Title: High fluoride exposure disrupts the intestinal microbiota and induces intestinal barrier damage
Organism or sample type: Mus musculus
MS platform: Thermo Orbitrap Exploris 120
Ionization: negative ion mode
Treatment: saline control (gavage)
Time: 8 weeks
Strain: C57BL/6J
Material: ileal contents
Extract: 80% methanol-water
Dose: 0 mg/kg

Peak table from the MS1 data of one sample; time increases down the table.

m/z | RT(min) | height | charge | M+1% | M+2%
490.1892 | 5.95 | 3.1e6 | 1 | 37 | 9
679.3145 | 5.95 | 5.9e5 | 1 | 39 | 19
527.1056 | 5.95 | 5.5e5 | 1 | 28 | 97
426.2409 | 5.95 | 4.6e5 | 1 | 26 | 29
402.2408 | 5.96 | 1.3e6 | 1 | 24 | 41
733.5358 | 5.96 | 8.2e5 | 1 | 70 | 17
434.2518 | 5.96 | 6.5e5 | 1 | 28 | -
757.5360 | 5.96 | 6.0e5 | 1 | 59 | 17
429.2597 | 5.96 | 4.2e5 | 1 | 32 | -
485.1632 | 5.96 | 4.1e5 | 1 | 29 | 45
464.1950 | 5.96 | 3.9e5 | - | - | -
243.1960 | 5.96 | 4.6e5 | - | - | -
419.2905 | 5.97 | 3.3e6 | 1 | 28 | 4
450.2675 | 5.97 | 1.9e6 | 1 | 31 | -
519.2156 | 5.97 | 5.6e5 | 1 | 48 | -
372.2535 | 5.98 | 1.0e6 | 1 | 24 | -
98.9390 | 5.99 | 2.4e6 | - | - | -
193.8152 | 5.99 | 8.6e5 | - | - | -
369.2750 | 5.99 | 1.4e6 | 1 | 25 | -
348.2533 | 5.99 | 6.2e5 | 1 | 30 | -
677.2987 | 6.00 | 6.4e5 | 1 | 48 | -
591.3531 | 6.00 | 5.0e5 | - | - | -
520.1387 | 6.00 | 1.7e6 | - | - | -
522.1355 | 6.00 | 5.0e5 | - | - | -
205.8393 | 6.00 | 4.5e5 | - | - | -
526.2722 | 6.00 | 4.8e5 | 1 | 29 | -
310.2381 | 6.01 | 2.7e6 | 1 | 19 | -
590.2205 | 6.01 | 1.6e6 | 1 | 43 | 9
621.3636 | 6.01 | 9.4e5 | 1 | 40 | -
403.2693 | 6.01 | 5.0e5 | - | - | -
558.2828 | 6.01 | 4.8e5 | 1 | 31 | -
464.2568 | 6.01 | 4.0e5 | 1 | 47 | -
100.9290 | 6.01 | 3.9e5 | - | - | -
457.2254 | 6.01 | 3.3e6 | 1 | 30 | 9
528.2050 | 6.01 | 2.6e6 | 1 | 46 | 14
441.2848 | 6.01 | 2.4e6 | 1 | 27 | 7
518.1418 | 6.01 | 1.8e6 | - | - | -
557.1506 | 6.01 | 8.3e5 | 1 | 42 | -
410.1630 | 6.01 | 5.3e5 | 1 | 33 | -
207.8363 | 6.01 | 3.9e5 | - | - | -
